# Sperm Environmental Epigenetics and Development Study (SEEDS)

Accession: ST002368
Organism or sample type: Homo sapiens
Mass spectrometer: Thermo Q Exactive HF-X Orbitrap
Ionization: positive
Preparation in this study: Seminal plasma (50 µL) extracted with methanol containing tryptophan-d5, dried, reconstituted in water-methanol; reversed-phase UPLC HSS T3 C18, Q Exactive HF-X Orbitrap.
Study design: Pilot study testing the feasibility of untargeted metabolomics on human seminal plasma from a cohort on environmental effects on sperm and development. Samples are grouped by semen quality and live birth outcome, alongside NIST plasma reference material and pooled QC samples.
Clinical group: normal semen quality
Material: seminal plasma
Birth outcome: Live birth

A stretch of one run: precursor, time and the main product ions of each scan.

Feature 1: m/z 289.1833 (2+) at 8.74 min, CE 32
50.5634; 0.091 | 52.9292; 0.093 | 78.2270; 0.080 | 85.0282; 0.195 | 86.0311; 0.098 | 87.0551; 0.357 | 99.0065; 0.096 | 107.0852; 0.099 | 130.0507; 0.212 | 131.0865; 0.141 | 157.1006; 0.135 | 169.0999; 0.101 | 171.1162; 0.106 | 177.0917; 0.107 | 200.1541; 0.131 | 210.1392; 0.140 | 211.1448; 0.146 | 215.9795; 0.117 | 217.1206; 0.610 | 218.6513; 0.386 | 219.1493; 0.163 | 227.6577; 1.000 | 228.1589; 0.270 | 231.1420; 0.112 | 236.6611; 0.182 | 237.1646; 0.116 | 240.1485; 0.155 | 242.9282; 0.152 | 250.6598; 0.224 | 253.1586; 0.108 | 265.6755; 0.195 | 271.1677; 0.383 | 302.7907; 0.126 | 417.3163; 0.273 | 418.3022; 0.171 | 463.3141; 0.245.

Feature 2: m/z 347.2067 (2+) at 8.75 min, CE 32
51.4767; 0.030 | 56.0498; 0.237 | 57.0343; 0.037 | 58.0654; 0.060 | 74.0601; 1.000 | 84.0445; 0.581 | 84.0804; 0.055 | 101.0709; 0.062 | 102.0541; 0.070 | 140.0709; 0.146 | 167.0852; 0.038 | 168.0649; 0.107 | 185.0913; 0.133 | 203.1028; 0.332 | 204.1064; 0.030 | 213.0883; 0.041 | 231.0969; 0.113 | 237.1595; 0.071 | 307.6770; 0.140 | 329.1747; 0.052 | 334.2372; 0.072 | 338.1998; 0.125 | 347.2030; 0.431 | 366.1993; 0.070 | 417.3030; 0.058 | 418.2988; 0.241 | 419.3024; 0.064 | 463.3158; 0.761 | 464.3231; 0.183 | 574.3470; 0.130 | 575.3395; 0.048 | 592.3601; 0.632 | 593.3570; 0.184.

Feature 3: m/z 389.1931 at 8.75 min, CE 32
81.0701; 0.008 | 84.0813; 0.006 | 272.1005; 0.007 | 273.1133; 0.006 | 371.1792; 0.017 | 389.1931; 1.000.

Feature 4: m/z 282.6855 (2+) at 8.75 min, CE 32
56.0497; 0.251 | 61.9948; 0.056 | 62.1816; 0.058 | 69.6870; 0.062 | 74.0600; 0.678 | 84.0444; 0.203 | 84.0806; 0.080 | 86.0958; 0.079 | 126.0220; 0.155 | 133.0651; 0.123 | 223.1380; 0.074 | 241.0977; 0.247 | 253.8804; 0.148 | 267.8940; 0.074 | 268.9230; 0.076 | 268.9830; 0.075 | 273.6788; 0.136 | 285.0082; 0.264 | 300.0617; 0.377 | 301.0599; 0.173 | 334.2360; 0.102 | 410.2862; 0.089 | 418.2935; 0.261 | 463.3140; 1.000 | 464.3195; 0.242 | 520.9192; 0.070.

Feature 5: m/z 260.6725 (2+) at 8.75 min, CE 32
51.4770; 0.035 | 51.4819; 0.036 | 84.0801; 0.056 | 84.9605; 0.034 | 167.9176; 0.060 | 168.9250; 0.132 | 183.9123; 0.079 | 185.9280; 0.175 | 186.9350; 0.069 | 192.1399; 0.044 | 197.9288; 0.031 | 200.1540; 0.066 | 201.0436; 0.043 | 203.9392; 0.186 | 206.1560; 0.054 | 213.9211; 0.043 | 213.9600; 0.224 | 219.8709; 0.037 | 227.9357; 0.066 | 227.9798; 0.038 | 231.9726; 0.117 | 237.1582; 0.041 | 334.2395; 0.080 | 417.3101; 0.072 | 418.2961; 0.310 | 419.2974; 0.070 | 420.2477; 0.034 | 445.3064; 0.069 | 463.3170; 1.000 | 463.4683; 0.035 | 464.3207; 0.246.

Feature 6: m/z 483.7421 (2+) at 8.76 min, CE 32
81.0697; 0.037 | 84.0442; 0.042 | 86.0965; 0.352 | 110.0714; 0.039 | 120.0798; 0.062 | 132.1019; 0.199 | 152.0568; 1.000 | 178.0712; 0.030 | 245.1858; 0.031 | 297.1848; 0.036 | 439.2616; 0.049 | 465.2809; 0.034 | 466.2509; 0.185.

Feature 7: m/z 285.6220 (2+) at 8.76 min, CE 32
70.4641; 0.164 | 84.9604; 0.366 | 85.0282; 1.000 | 267.6115; 0.232 | 477.8379; 0.225.

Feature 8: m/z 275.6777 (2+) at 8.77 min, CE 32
52.7868; 0.238 | 60.0445; 0.475 | 84.0808; 0.452 | 84.9598; 0.394 | 134.1145; 0.311 | 148.6314; 0.227 | 222.9311; 0.240 | 242.9313; 0.504 | 260.9009; 1.000 | 336.2154; 0.260 | 463.3132; 0.472.

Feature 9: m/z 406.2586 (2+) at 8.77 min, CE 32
79.0541; 0.076 | 81.0700; 0.583 | 84.0808; 0.181 | 86.0969; 0.077 | 93.0701; 0.072 | 95.0857; 0.058 | 99.0803; 0.368 | 107.0856; 0.056 | 112.1124; 0.061 | 123.0811; 0.056 | 131.0858; 0.062 | 145.1014; 0.056 | 185.0950; 0.066 | 185.1312; 0.064 | 195.1187; 0.108 | 213.1259; 0.229 | 234.1473; 0.079 | 279.1729; 0.092 | 297.1850; 0.474 | 315.1971; 0.256 | 318.2061; 0.176 | 332.2180; 0.063 | 356.2354; 0.061 | 363.2285; 0.538 | 370.2423; 0.087 | 379.2439; 0.219 | 379.7464; 0.115 | 388.2502; 0.281 | 388.7414; 0.089 | 397.2535; 0.225 | 397.7519; 0.098 | 416.2859; 0.089 | 443.2899; 0.192 | 461.3011; 1.000 | 462.3061; 0.199 | 479.3182; 0.239.

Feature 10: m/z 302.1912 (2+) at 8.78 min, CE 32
109.0631; 0.040 | 110.0713; 0.172 | 213.1503; 0.043 | 228.1543; 0.031 | 247.1788; 0.080 | 247.6833; 0.040 | 256.0958; 0.121 | 256.1857; 0.537 | 256.6879; 0.139 | 270.1837; 0.093 | 279.1886; 1.000 | 279.6893; 0.332 | 288.9293; 0.040 | 302.1923; 0.792 | 402.2973; 0.036.

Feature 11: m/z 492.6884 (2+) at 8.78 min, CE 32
69.0698; 0.075 | 70.0655; 0.156 | 74.0604; 0.084 | 84.0438; 0.104 | 84.0810; 0.113 | 86.0965; 0.695 | 88.0396; 0.182 | 110.0716; 1.000 | 112.1125; 0.119 | 114.0559; 0.071 | 141.0664; 0.073 | 156.0774; 0.121 | 156.1028; 0.108 | 159.0935; 0.119 | 166.0871; 0.214 | 187.1099; 0.077 | 188.0714; 0.155 | 209.1297; 0.105 | 227.1382; 0.356 | 235.0817; 0.084 | 247.1323; 0.097 | 253.0991; 0.188 | 268.1543; 0.197 | 271.1292; 0.433 | 349.1274; 0.080 | 446.3017; 0.106 | 457.1761; 0.112 | 461.2742; 0.119 | 474.2856; 0.183 | 475.2825; 0.089 | 482.1755; 0.118 | 623.8508; 0.122 | 624.3689; 0.075 | 686.2550; 0.316 | 687.2465; 0.073 | 688.3745; 0.085.

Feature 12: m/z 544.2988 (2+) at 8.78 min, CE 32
84.0443; 0.182 | 84.0809; 0.262 | 86.0965; 1.000 | 87.1003; 0.043 | 101.0708; 0.112 | 102.0549; 0.044 | 105.0659; 0.051 | 110.0716; 0.133 | 129.1020; 0.257 | 130.0860; 0.049 | 142.1226; 0.086 | 147.1140; 0.063 | 157.0967; 0.088 | 185.0921; 0.050 | 187.1442; 0.368 | 197.1286; 0.123 | 215.1380; 0.175 | 216.0987; 0.042 | 261.1547; 0.048 | 310.2132; 0.059 | 428.2888; 0.130 | 442.2727; 0.049 | 604.3102; 0.054 | 604.6441; 0.070 | 604.9687; 0.042 | 610.3167; 0.224 | 610.6506; 0.149 | 610.9830; 0.121 | 616.3210; 0.233 | 616.6569; 0.179 | 616.9911; 0.091 | 755.8618; 0.051 | 756.3577; 0.053 | 875.4391; 0.047 | 923.9914; 0.048 | 924.4662; 0.055.
